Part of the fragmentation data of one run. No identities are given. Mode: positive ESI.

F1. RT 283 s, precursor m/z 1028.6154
335.1811 1
391.2823 3
407.3512 3
408.3515 2
509.1870 4
565.2438 8
621.3100 100
638.3334 36
1028.6157 13

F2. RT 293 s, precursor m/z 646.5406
253.1947 11
271.2086 6
307.2420 8
335.2363 14
353.2476 73
371.2583 93
389.2689 100
611.5077 6
629.5089 15
646.5405 56

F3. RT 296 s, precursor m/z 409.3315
149.0226 93
150.0261 41
151.0750 12
165.0911 8
167.0318 17
168.0352 9
177.0901 10
280.1648 10
392.2863 89
409.3326 100

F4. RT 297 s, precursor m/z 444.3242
93.0706 4
107.0859 3
135.0799 22
153.0503 3
171.0568 98
189.0669 10
409.3681 12
427.2990 100
427.3803 13
444.3238 44

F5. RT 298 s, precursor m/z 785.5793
184.0735 15
311.2596 31
312.2615 25
337.2743 40
338.2788 38
514.3151 8
573.4878 19
574.4908 100
592.5029 44
600.5069 7

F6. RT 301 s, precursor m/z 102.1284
57.0721 1
58.0671 2
60.0468 68
60.0825 23
61.0680 2
74.0980 1
84.0823 2
102.1278 100

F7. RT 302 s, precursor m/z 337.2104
59.0629 100
193.0647 2
254.1501 4
279.0963 6
295.2223 2
337.2141 63

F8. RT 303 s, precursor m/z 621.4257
223.0548 3
271.2029 2
279.1136 2
335.1770 2
453.1245 3
491.3532 2
509.1849 14
565.2471 11
603.4199 1
621.4277 100

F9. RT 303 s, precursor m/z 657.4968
59.0630 4
392.3473 3
469.3855 16
581.4225 4
581.4598 3
599.4394 3
599.4594 4
616.1817 15
640.4167 2
657.5010 100

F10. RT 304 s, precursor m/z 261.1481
98.9769 100
99.9772 45
139.9990 24
141.0071 19
142.0369 17
145.0995 32
160.0002 40
160.0366 29
201.0136 20
201.0605 53

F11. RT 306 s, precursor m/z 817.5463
163.1110 5
219.1749 9
470.2286 3
526.2955 2
576.2650 14
632.3337 22
688.3934 53
744.4471 8
800.5276 3
817.5380 100

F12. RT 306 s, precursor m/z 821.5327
184.0721 1
293.2147 1
339.2893 65
385.2729 43
638.4780 3
649.5148 3
762.4623 2
785.4995 1
803.5099 7
821.5399 100

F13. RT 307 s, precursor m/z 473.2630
59.0626 18
147.0161 8
301.1388 6
413.1660 3
413.2658 57
417.1570 39
456.2278 3
456.3213 7
456.4207 14
473.2650 100

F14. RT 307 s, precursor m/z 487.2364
147.0209 8
147.1153 3
165.0293 4
210.9901 3
229.0012 3
305.0298 4
361.0961 7
417.1569 100
427.3502 2
487.2387 48

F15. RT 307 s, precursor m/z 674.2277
557.1805 6
614.1777 44
616.1736 100
638.1655 2
639.4676 4
639.5181 2
657.4513 3
657.5027 2
657.5262 3
674.2181 17

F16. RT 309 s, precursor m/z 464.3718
74.0981 36
149.0199 3
341.0294 3
343.0105 3
404.3266 4
429.3642 7
429.4002 5
447.1212 6
447.3417 13
464.3732 100

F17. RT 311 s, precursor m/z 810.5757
184.0725 8
339.2870 2
599.5023 3
617.5185 4
623.5046 7
624.5055 10
625.5075 67
669.5409 3
752.5231 7
810.5797 100

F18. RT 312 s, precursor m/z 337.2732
59.0625 100
67.0551 2
69.0718 2
79.0539 2
81.0727 2
95.0854 1
254.1494 3
279.0915 4
279.1074 2
337.2713 72

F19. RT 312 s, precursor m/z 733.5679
59.0609 7
184.0734 12
455.3133 20
615.1895 13
616.1792 100
638.1486 11
673.2403 6
674.2081 7
674.2373 16
675.5399 28

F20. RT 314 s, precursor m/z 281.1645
121.0307 6
122.0330 3
123.0330 2
149.0222 60
150.0260 84
151.0284 100
205.0874 4
206.0910 9
207.0903 15
281.1658 30

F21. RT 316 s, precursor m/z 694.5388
407.2750 4
415.2611 3
579.5325 100
616.1727 5
616.1871 3
621.3564 2
659.5113 3
677.4945 2
677.5276 4
694.5301 31

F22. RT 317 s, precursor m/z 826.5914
184.0728 14
385.2653 1
391.2863 1
625.5128 2
626.4917 1
626.5234 1
643.4757 2
685.5620 1
808.5807 65
826.5820 100

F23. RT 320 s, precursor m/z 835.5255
311.2389 16
312.2401 13
313.2746 100
314.2782 68
385.2728 16
386.2777 16
490.3080 14
624.5021 19
642.5168 55
650.5164 19

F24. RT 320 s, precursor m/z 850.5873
184.0703 13
551.4958 4
577.5124 11
645.4926 8
649.5280 4
667.4678 96
791.4570 100
832.5823 38

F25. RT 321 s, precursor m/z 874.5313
575.5010 11
577.5234 9
601.5170 11
603.5422 2
691.4691 13
815.4600 12
816.4865 1
857.7518 3
871.7343 2
874.5398 100

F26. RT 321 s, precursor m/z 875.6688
184.0724 17
575.5056 10
576.5042 11
578.5191 9
601.5168 10
602.5269 14
692.4664 11
701.5541 86
816.4537 9
875.6677 100

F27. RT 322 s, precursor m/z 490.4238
100.1125 2
137.0975 2
165.0901 99
177.0890 2
179.1065 3
205.1218 3
429.3711 32
490.4217 100

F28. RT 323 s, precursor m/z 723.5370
71.0608 2
540.4716 11
621.3555 1
664.4592 20
723.5308 100

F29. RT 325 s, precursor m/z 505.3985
59.0625 100
445.3741 7
447.3831 14
463.3916 7
470.3570 7
487.4023 7

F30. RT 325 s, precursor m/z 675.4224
184.0741 7
557.1675 2
558.1677 2
614.1913 1
615.1874 7
616.1794 7
617.1771 18
673.3147 2
673.3524 1
675.4207 100

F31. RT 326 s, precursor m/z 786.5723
311.2565 5
313.2731 28
337.2725 24
339.2893 10
513.3058 4
575.5024 55
593.5124 10
601.5086 9
645.4870 60
786.5647 100

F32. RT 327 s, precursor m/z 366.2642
88.0808 2
88.1133 100
279.0911 3
284.2956 2
366.2629 30

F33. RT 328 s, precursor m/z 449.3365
59.0632 40
149.0244 1
164.0826 1
165.0898 2
166.0991 1
192.1121 1
403.3792 1
413.3631 1
431.3819 22
449.3386 100

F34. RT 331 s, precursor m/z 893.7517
184.0720 15
429.3736 40
503.3632 18
614.5140 17
616.1776 100
616.5298 18
719.5742 35
806.5583 42
833.4875 13
835.5977 13

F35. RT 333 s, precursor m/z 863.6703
184.0730 10
185.0764 1
689.5527 7
804.5481 8
805.5555 100

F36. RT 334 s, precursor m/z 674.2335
353.2498 20
371.2555 28
389.2719 38
555.1738 4
614.1771 48
616.1768 100
639.4787 7
657.5039 4
657.5391 5
674.2343 19

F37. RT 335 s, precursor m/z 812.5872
184.0732 14
337.2724 4
339.2884 6
601.5148 10
619.5249 4
626.5223 2
627.5284 10
754.5392 100
804.5527 11
812.5880 56

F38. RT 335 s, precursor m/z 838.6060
184.0734 12
653.5370 1
780.5544 100
821.5303 1
838.6024 35

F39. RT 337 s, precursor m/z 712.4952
311.2551 4
529.4665 2
529.4918 3
571.4657 73
597.4837 8
652.1390 2
652.4743 1
653.4742 11
695.4453 2
712.4925 100

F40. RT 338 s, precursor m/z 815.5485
184.0737 13
626.5242 7
730.5388 6
755.5060 6
757.5294 4
757.5520 8
803.5502 4
804.5540 43
805.5544 10
815.5436 100

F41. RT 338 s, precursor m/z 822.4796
184.0728 6
478.3384 1
496.3387 9
601.5096 1
627.5388 1
637.5204 10
763.4913 1
787.6028 1
819.9273 1
822.4847 100

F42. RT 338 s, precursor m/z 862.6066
184.0733 10
804.5512 100
862.6054 19

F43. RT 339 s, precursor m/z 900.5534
117.1047 2
601.5154 2
601.5427 1
627.5389 1
640.5284 3
717.4835 12
802.5385 2
804.5679 3
841.4700 11
900.5493 100

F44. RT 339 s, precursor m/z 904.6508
184.0735 14
623.5148 1
627.5329 55
628.5348 2
730.5385 99
731.5565 1
804.5566 29
860.5265 2
887.5587 7
904.6512 100

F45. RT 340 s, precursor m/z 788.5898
184.0728 18
603.5289 2
647.4972 21
730.5371 100
780.5570 5
788.5927 47

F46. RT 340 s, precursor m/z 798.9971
184.0731 52
185.0768 7
327.2909 8
328.2935 4
391.2914 6
526.3147 8
571.4636 6
599.4816 3
613.5176 36
614.5206 100

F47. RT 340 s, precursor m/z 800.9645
203.1426 4
219.1740 100
672.3985 1
728.4606 6
780.5551 1
784.5242 32
798.9858 1

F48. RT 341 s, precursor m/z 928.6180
145.1096 4
184.0693 3
538.2859 3
651.5355 100
754.5344 32
780.5680 3
854.5474 3
854.5746 4
911.5651 20
928.6317 64

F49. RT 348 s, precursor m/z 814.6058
184.0728 13
631.4690 1
672.5037 2
673.5071 14
755.4572 1
756.5523 100
780.5514 3
781.5550 3

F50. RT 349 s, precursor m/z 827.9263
184.0731 100
623.4949 12
644.4835 17
645.4808 92
768.4579 21
769.4712 93
806.5651 35
807.5687 40
808.5751 14
809.5832 60

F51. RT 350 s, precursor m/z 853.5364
184.0721 11
648.5073 5
669.4911 13
670.4875 100
780.5534 6
793.4690 7
794.4767 99
795.5611 8

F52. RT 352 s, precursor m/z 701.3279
119.0851 9
184.0744 100
683.5396 44

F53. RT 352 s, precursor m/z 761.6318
184.0724 25
185.0772 2
186.0836 2
577.5189 1
620.4638 6
620.4902 2
621.4858 100
703.5708 82
718.4526 2

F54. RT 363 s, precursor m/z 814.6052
184.0734 11
341.3047 2
342.3068 1
603.5431 1
627.5314 4
628.5366 10
629.5396 37
673.5152 44
756.5528 31
806.5695 100

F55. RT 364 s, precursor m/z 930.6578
627.5110 24
627.5378 24
653.5449 100
653.5777 24
756.5372 24
756.5894 22
806.5662 51
830.5337 20
913.5815 10
930.6528 73

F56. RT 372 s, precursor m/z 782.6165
86.0983 5
125.0005 12
184.0733 100
184.8572 4
184.9661 5
185.0654 9
185.1686 6
496.3394 9
526.3290 4
780.0742 27

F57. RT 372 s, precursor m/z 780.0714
146.9810 2
184.0727 58
185.0759 6
597.4808 18
625.5146 1
721.4775 24
758.5719 57
759.5723 100
760.5786 47
761.5699 1

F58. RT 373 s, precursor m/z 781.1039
184.0730 100
598.4832 46
721.4888 35
722.4567 25
722.4878 37
758.5666 99
759.5760 41
760.5541 22
760.5903 41
761.5639 18

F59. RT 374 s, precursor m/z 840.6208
184.0730 10
655.5520 1
782.5667 100
832.5830 1
840.6217 19

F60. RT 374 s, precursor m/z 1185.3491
758.5780 41
759.5672 24
782.5541 100
782.5885 29
804.5397 42
804.5650 26
805.5596 50
806.5515 33
806.5751 33
1185.3573 28

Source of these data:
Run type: pooled QC
Method: QTOF positive mode
Project: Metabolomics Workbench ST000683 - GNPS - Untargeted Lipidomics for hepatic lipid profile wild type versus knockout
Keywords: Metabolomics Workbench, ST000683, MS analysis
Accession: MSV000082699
